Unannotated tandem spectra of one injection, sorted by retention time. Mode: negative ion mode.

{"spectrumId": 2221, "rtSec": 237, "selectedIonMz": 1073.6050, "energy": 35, "mz": [1037.6287, 689.5179, 993.5970, 867.5307, 973.6660, 427.6814, 358.7491, 353.1136, 939.2408, 221.1076, 203.0813, 543.1589, 928.3909, 154.9012, 525.6234, 154.1390, 176.8497], "intensity": [100, 53, 20, 17, 16, 15, 15, 15, 15, 15, 14, 14, 14, 14, 14, 13, 13]}

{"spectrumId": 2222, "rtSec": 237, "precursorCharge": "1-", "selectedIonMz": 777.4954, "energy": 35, "mz": [112.9848, 581.3076, 420.4877, 472.2610, 288.6972, 370.8255, 293.9645, 368.7986, 140.1521, 175.1213, 161.8296, 144.9380, 105.0697, 95.8642, 91.8621], "intensity": [100, 32, 30, 29, 29, 26, 25, 25, 24, 24, 23, 19, 17, 15, 15]}

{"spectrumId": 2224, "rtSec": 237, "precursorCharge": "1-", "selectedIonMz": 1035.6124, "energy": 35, "mz": [989.6063, 657.4352, 822.5134, 554.2379, 697.3317, 365.1595, 528.3778, 860.5497, 425.1805, 130.0612, 236.1023, 109.9600], "intensity": [100, 6, 5, 5, 5, 4, 4, 3, 3, 2, 2, 2]}

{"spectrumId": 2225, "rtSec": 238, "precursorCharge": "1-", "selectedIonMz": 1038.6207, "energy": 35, "mz": [1003.6426, 959.6163, 993.6183, 418.2068, 550.2654, 941.6071, 1003.5214, 691.3468, 985.6301, 203.0812, 735.3680, 214.1179, 339.9764, 714.0651, 450.8021, 964.8516, 551.0927, 356.8094, 221.9140, 200.7997, 159.8477, 164.0708], "intensity": [100, 35, 14, 11, 8, 6, 4, 4, 4, 4, 3, 3, 3, 3, 3, 3, 3, 3, 3, 2, 2, 2]}

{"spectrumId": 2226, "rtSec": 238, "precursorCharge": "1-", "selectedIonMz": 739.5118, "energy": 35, "mz": [704.5371, 447.3752, 349.4009, 368.4426, 250.0445, 232.0207, 246.2570, 245.2782, 167.0489, 144.8942, 156.0532], "intensity": [100, 44, 39, 36, 33, 29, 28, 28, 27, 26, 23]}

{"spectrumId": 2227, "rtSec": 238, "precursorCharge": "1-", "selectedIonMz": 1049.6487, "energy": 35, "mz": [1003.6403, 959.6185, 418.2060, 691.3441, 550.2626, 948.0288, 292.3371, 378.2086, 706.6883, 665.5063, 212.9119, 259.8166, 240.2476, 282.8845, 158.9162, 150.8370, 122.8621], "intensity": [100, 47, 15, 14, 10, 8, 7, 7, 6, 6, 6, 6, 6, 6, 5, 5, 4]}

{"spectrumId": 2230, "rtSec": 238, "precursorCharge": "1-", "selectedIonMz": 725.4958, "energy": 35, "mz": [689.5245, 725.5015, 478.4029, 460.3922, 508.4134, 116.0717, 397.2467, 168.1144, 186.1249, 377.3183, 679.5295, 308.2963, 284.2347, 528.4567, 171.1504], "intensity": [100, 63, 35, 32, 12, 10, 7, 7, 6, 5, 4, 4, 3, 2, 2]}

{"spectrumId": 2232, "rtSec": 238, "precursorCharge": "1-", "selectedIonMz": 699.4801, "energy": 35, "mz": [663.5080, 699.4858, 452.3864, 434.3757, 482.3965, 116.0715, 397.2444, 168.1138, 610.0941, 263.9610, 137.1177, 107.8916, 452.3525], "intensity": [100, 67, 38, 37, 11, 11, 11, 10, 9, 9, 9, 9, 8]}

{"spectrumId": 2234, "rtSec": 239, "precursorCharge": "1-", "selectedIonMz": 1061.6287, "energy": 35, "mz": [1015.6221, 683.4499, 554.2372, 697.3330, 365.1592, 554.3945, 848.5270, 886.5677, 162.0546, 259.1178, 130.0612, 112.8505], "intensity": [100, 7, 5, 4, 4, 4, 4, 3, 3, 2, 2, 2]}

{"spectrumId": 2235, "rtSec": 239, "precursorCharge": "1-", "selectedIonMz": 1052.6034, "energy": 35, "mz": [1016.6298, 989.6060, 1052.6039, 739.2197, 444.7741, 510.5798, 972.6213, 146.0594, 465.7492, 203.0800, 165.8296, 217.8075, 114.9852], "intensity": [100, 43, 31, 7, 7, 7, 7, 7, 6, 6, 6, 6, 4]}

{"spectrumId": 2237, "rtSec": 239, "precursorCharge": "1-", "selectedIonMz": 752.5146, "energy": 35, "mz": [752.5109, 689.5176, 564.0844, 672.6104, 414.8829, 343.3842, 230.8211, 389.2606, 365.1371, 215.0875, 239.1427, 122.8956, 115.8742, 95.0467, 115.0992], "intensity": [100, 81, 53, 52, 51, 49, 49, 47, 46, 46, 42, 38, 33, 32, 30]}

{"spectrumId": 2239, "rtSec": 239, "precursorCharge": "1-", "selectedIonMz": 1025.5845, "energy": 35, "mz": [989.6061, 1025.5847, 657.4354, 554.2375, 822.5128, 697.3322, 365.1582, 528.3763, 130.0614, 236.1020, 109.9593, 162.0548, 989.7266, 109.9558], "intensity": [100, 11, 6, 6, 6, 5, 4, 3, 3, 3, 3, 2, 2, 2]}

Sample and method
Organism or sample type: Homo sapiens
Instrument: Obitrap ID-X Tribrid
Study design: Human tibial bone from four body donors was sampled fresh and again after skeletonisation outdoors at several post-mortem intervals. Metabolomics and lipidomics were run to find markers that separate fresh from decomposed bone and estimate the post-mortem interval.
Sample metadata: method: HILIC, negative ESI, metabolomics; time: 834 days post-mortem; clinical group: deceased body donor; decomposition stage: Skeletonised; material: tibial bone
Study: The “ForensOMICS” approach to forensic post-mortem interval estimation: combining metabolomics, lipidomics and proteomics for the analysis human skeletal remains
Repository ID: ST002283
